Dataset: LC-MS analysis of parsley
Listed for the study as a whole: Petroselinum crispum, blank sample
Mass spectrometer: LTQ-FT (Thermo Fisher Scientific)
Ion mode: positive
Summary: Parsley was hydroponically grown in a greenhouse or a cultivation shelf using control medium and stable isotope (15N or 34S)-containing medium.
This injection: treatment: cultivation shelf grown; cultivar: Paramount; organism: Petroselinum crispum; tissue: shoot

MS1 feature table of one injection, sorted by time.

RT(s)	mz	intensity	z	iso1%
4826	497.312	1.5e5	1	28
4826	532.349	1.4e5	1	27
4862	520.339	2.0e6	1	29
4901	583.414	1.5e6	1	45
4907	517.186	1.9e5	1	29
4947	450.286	1.4e5	1	20
4949	433.259	1.2e6	1	26
4949	471.216	1.6e5	1	19
4955	355.227	7.2e5	1	23
4955	373.238	5.1e5	1	23
4955	395.220	1.4e5	1	17
4957	520.339	5.2e6	1	29
4960	1039.680	1.4e5	1	41
5002	454.292	2.1e6	1	24
5041	343.227	3.8e5	1	22
5146	248.201	2.0e5	1	15
5151	480.309	1.4e5	1	19
5153	301.107	5.9e5	1	16
5153	233.045	2.4e5	1	10
5208	271.096	9.7e5	1	15
5210	203.034	5.9e5	1	7
5210	560.159	1.4e5	2	61
5212	568.145	1.6e5	2	67
5214	203.034	5.8e5	1	8
5272	279.232	1.4e5	1	16
5318	496.339	3.2e6	1	25
5318	991.679	1.9e5	1	50
5356	825.373	1.9e5	1	45
5367	522.357	2.2e5	1	27
5488	618.429	4.4e5	1	44
5490	583.416	3.1e5	1	42
5490	601.428	2.5e5	1	45
5529	522.356	3.2e5	1	28
5628	583.417	2.1e5	1	39
5630	618.428	1.1e6	1	43
5630	617.423	1.6e5	-	-
5645	486.344	1.4e5	1	21
5675	645.403	2.3e5	1	37
5678	719.380	2.4e5	-	-
5678	663.414	1.5e5	1	33
5680	698.449	7.0e5	1	39
5685	501.359	1.5e5	1	29
5708	617.423	1.4e5	-	-
5721	353.212	5.2e5	1	22
5721	393.205	3.3e5	1	24
5721	710.450	1.8e5	1	38
5721	409.179	1.8e5	1	21
5723	371.222	4.4e5	1	23
5738	618.428	4.9e5	1	40
5738	583.417	1.7e5	1	40
5810	1066.244	1.5e5	3	177
5824	473.364	1.6e5	1	29
5934	599.412	5.5e5	-	-
5934	617.421	2.4e5	1	42
5939	938.569	5.3e5	1	57
5939	959.500	2.0e5	1	53
5939	903.533	1.9e5	1	50
5951	615.407	4.7e5	1	62
5958	581.402	2.4e5	1	41
5978	794.510	2.3e5	1	43
5995	583.417	3.0e5	1	43
6000	600.419	6.4e5	1	44
6012	959.500	1.5e5	1	44
6021	618.429	8.6e5	1	65
6024	726.483	2.9e5	1	38
6026	794.510	2.5e5	1	39
6033	600.419	5.4e5	-	-
6047	407.281	1.6e5	1	17
6054	619.434	1.3e6	1	28
6056	618.429	2.0e6	-	-
6056	617.423	4.2e5	-	-
6056	601.427	3.0e5	1	36
6056	583.418	1.5e5	1	33
6079	780.531	2.0e5	1	38
6079	745.494	1.4e5	1	37
6082	618.428	1.6e6	1	53
6084	666.607	3.6e5	1	52
6086	617.423	3.0e5	-	-
6086	643.591	2.4e5	1	45
6112	744.510	2.0e5	1	39
6117	780.530	2.6e5	1	42
6117	583.439	1.6e5	1	30
6122	778.515	2.1e5	1	41
6129	619.435	1.8e5	1	14
6136	618.430	4.0e5	-	-
6138	553.298	2.4e5	1	35
6138	866.550	1.5e5	1	47
6143	418.289	1.4e5	1	24
6150	607.258	4.9e5	1	36
6150	601.425	1.4e5	1	11
6165	522.360	3.3e5	1	33
6165	491.317	3.3e5	1	32
6165	513.300	2.4e5	1	32
6165	529.274	2.2e5	1	30
6165	536.376	1.5e5	1	29
6165	473.307	1.3e5	1	23
6169	555.313	4.1e5	1	39
6177	563.269	2.8e5	1	35
6194	639.408	3.2e5	1	39
6196	617.422	2.4e6	1	40
6196	616.414	6.9e5	-	-
6196	655.383	4.4e5	1	42
6211	601.421	1.6e6	-	-
6211	599.426	1.4e5	-	-
6219	617.424	3.1e5	-	-
6221	610.190	3.1e5	1	53
6225	435.293	2.3e5	1	22
6227	615.408	1.1e6	-	-
6229	599.409	1.6e7	1	43
6229	602.428	2.7e5	1	3
6232	599.427	1.5e5	1	44
6232	599.373	1.4e5	1	43
6236	565.409	3.0e5	1	36
6238	583.419	5.8e5	1	42
6245	617.424	2.4e5	1	41
6247	505.333	1.0e6	1	35
6247	543.291	2.9e5	1	31
6247	527.317	2.6e5	1	32
6249	536.376	1.3e6	1	35
6249	550.392	5.4e5	1	36
6249	609.275	4.1e5	1	38
6249	487.324	2.2e5	1	32
6253	585.454	5.6e5	1	39
6256	940.610	2.2e5	1	49
6258	926.591	8.3e5	1	54
6260	947.523	2.6e5	1	46
6265	565.408	2.0e5	1	36
6265	602.428	1.7e5	1	3
6299	736.505	3.8e5	1	43
6299	757.435	1.8e5	-	-
6308	651.157	5.0e5	1	31
